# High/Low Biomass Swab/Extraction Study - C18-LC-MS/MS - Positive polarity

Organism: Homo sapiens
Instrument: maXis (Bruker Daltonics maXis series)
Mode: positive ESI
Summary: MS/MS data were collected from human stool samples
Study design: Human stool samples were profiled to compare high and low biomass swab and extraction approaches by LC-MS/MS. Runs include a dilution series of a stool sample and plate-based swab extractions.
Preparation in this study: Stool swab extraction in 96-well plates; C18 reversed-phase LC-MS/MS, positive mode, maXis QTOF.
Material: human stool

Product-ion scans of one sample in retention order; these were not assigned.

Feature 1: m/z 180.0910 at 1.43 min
#ProductMz,Abund
122.0184,31
124.0495,36
127.0502,36
136.0710,32
138.0658,29
139.0785,54
143.1057,37
144.0638,29
171.0891,41
180.0896,100

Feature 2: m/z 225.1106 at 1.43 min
#ProductMz,Abund
93.0685,34
113.0596,34
143.1048,35
149.0593,39
167.1051,39
204.0766,42
207.1367,61
209.1515,39
221.0419,43
225.1094,100

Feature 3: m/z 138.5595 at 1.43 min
#ProductMz,Abund
83.0480,35
91.0256,39
93.0726,43
95.0526,33
97.0658,37
111.0444,37
118.0454,100
121.0372,81
121.1240,32
128.0359,34

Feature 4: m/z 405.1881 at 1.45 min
#ProductMz,Abund
188.0713,100
189.0748,26
199.0650,37
200.0972,17
205.0961,100
217.0770,39
245.0687,31
246.0729,33
263.0783,20
359.1758,18

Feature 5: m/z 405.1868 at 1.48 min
#ProductMz,Abund
146.0638,20
188.0703,89
189.0768,23
199.0617,43
205.0983,100
206.0997,25
217.0736,34
235.0878,20
245.0698,71
263.0773,37

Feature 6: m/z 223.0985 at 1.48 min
#ProductMz,Abund
83.0843,16
120.0801,26
144.1033,16
148.0658,19
151.9864,19
160.0567,16
166.0841,31
181.0900,23
183.0986,23
223.0958,100

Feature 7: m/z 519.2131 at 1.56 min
#ProductMz,Abund
146.0631,7
177.1165,6
181.0511,8
188.0707,100
189.0756,7
193.1890,6
194.8728,6
205.0964,71
206.0985,11
245.0723,6

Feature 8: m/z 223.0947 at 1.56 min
#ProductMz,Abund
91.0295,22
143.1099,16
147.0829,16
156.0031,17
158.0810,22
188.0696,19
205.0494,16
205.1159,22
207.1330,27
223.0951,100

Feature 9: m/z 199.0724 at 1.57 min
#ProductMz,Abund
123.0419,33
125.0970,39
157.0703,41
162.0781,34
164.0698,35
170.0798,100
171.0825,46
179.0822,66
180.0922,89
181.0843,36

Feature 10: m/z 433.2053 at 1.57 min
#ProductMz,Abund
118.0650,13
146.0579,20
183.0432,15
188.0707,100
189.0756,27
205.0966,95
225.1161,17
229.1167,18
233.0768,20
280.0951,15

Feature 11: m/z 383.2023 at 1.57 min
#ProductMz,Abund
158.0835,13
180.0909,15
183.0994,35
188.0735,23
193.0647,16
223.0941,100
225.1109,26
241.1145,15
308.1642,14
338.0875,14

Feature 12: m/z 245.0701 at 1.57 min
#ProductMz,Abund
132.1023,83
148.8484,70
167.0802,100
187.0905,68
190.1228,72
197.0548,69
199.0631,94
217.0794,94
225.1074,82
245.0680,86

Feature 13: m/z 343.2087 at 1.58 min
#ProductMz,Abund
105.0342,4
163.0758,15
164.0782,3
183.0997,100
184.1016,15

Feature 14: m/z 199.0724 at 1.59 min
#ProductMz,Abund
95.0475,69
157.0328,54
171.0845,85
173.0479,97
179.0805,75
180.0916,59
181.0835,78
187.0213,54
197.0459,63
199.0692,100

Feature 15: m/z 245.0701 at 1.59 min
#ProductMz,Abund
95.0527,41
171.0269,30
171.0878,65
175.0861,29
181.0529,70
185.0498,29
195.1004,30
199.0631,43
235.0844,31
245.0673,100

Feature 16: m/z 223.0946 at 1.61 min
#ProductMz,Abund
99.0798,18
129.9871,18
166.0762,18
168.0801,17
177.0646,25
178.0740,18
204.0966,19
205.0436,18
205.0948,19
223.0932,100

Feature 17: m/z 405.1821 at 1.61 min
#ProductMz,Abund
181.0511,33
188.0713,52
199.0623,41
205.0988,60
217.0737,38
227.0599,15
245.0694,100
263.0791,28
303.0873,13
359.1723,20

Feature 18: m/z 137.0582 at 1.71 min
#ProductMz,Abund
89.8931,20
91.0559,32
93.0696,20
109.0643,26
115.0472,35
117.0885,34
117.9895,27
126.0462,36
135.0428,22
137.0594,100

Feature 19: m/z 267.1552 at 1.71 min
#ProductMz,Abund
143.1087,42
178.0698,21
180.0882,55
188.0825,25
199.0911,25
249.0889,32
250.1487,25
251.0364,42
252.0883,23
267.1581,100

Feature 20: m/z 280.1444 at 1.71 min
#ProductMz,Abund
99.0827,36
139.0483,37
143.1051,52
180.0922,59
191.0824,46
192.0867,48
200.0865,100
201.0974,41
204.0283,31
263.1273,33

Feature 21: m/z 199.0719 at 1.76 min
#ProductMz,Abund
143.1051,86
169.0721,56
170.0819,56
171.0834,75
178.0715,54
180.0878,90
181.0497,57
181.0806,76
182.0902,63
199.0697,100

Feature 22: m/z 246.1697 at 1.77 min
#ProductMz,Abund
107.0861,13
138.0465,13
168.0498,14
172.0163,13
179.0836,14
182.0572,15
186.1142,20
199.0636,17
229.1179,21
246.1707,100

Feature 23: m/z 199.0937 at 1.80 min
#ProductMz,Abund
130.0460,50
141.0872,47
143.1088,76
155.1103,75
171.0916,67
178.0755,67
181.0869,94
188.0885,64
197.0538,63
199.0945,100

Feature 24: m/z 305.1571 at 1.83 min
#ProductMz,Abund
116.0716,39
137.0619,30
138.0626,26
177.0278,24
181.9849,24
183.1077,24
217.0798,25
245.0677,29
263.0807,31
305.1577,100

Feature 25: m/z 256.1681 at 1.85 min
#ProductMz,Abund
105.0337,42
105.0528,32
125.0984,41
129.0933,32
133.0860,63
163.0778,37
195.0976,31
196.1312,45
239.1482,100
240.0967,35

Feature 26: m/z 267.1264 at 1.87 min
#ProductMz,Abund
90.0532,66
116.0729,60
179.0836,63
188.0913,70
201.0969,65
209.1579,69
217.0754,68
219.0925,63
257.1352,76
259.0913,100

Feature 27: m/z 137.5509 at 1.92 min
#ProductMz,Abund
97.0655,45
105.0324,58
109.0641,100
120.0389,52
121.0343,42
126.0482,55
126.9673,49
127.0838,83
134.0417,53
135.0495,40

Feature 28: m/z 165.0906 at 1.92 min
#ProductMz,Abund
105.0691,68
118.0452,42
120.0794,100
123.0784,76
134.0348,40
138.0885,48
148.0779,54
149.0217,67
162.0526,44
165.0931,86

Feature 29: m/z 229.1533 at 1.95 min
#ProductMz,Abund
97.1028,28
116.0699,76
149.0608,66
150.0684,33
165.0912,49
167.0689,55
171.0762,29
178.0899,30
211.0967,33
229.1523,100

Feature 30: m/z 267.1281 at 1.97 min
#ProductMz,Abund
105.0337,48
161.0671,43
170.0636,67
218.0990,49
245.0148,45
248.0807,49
249.0165,45
249.1213,95
251.1135,46
267.1250,100
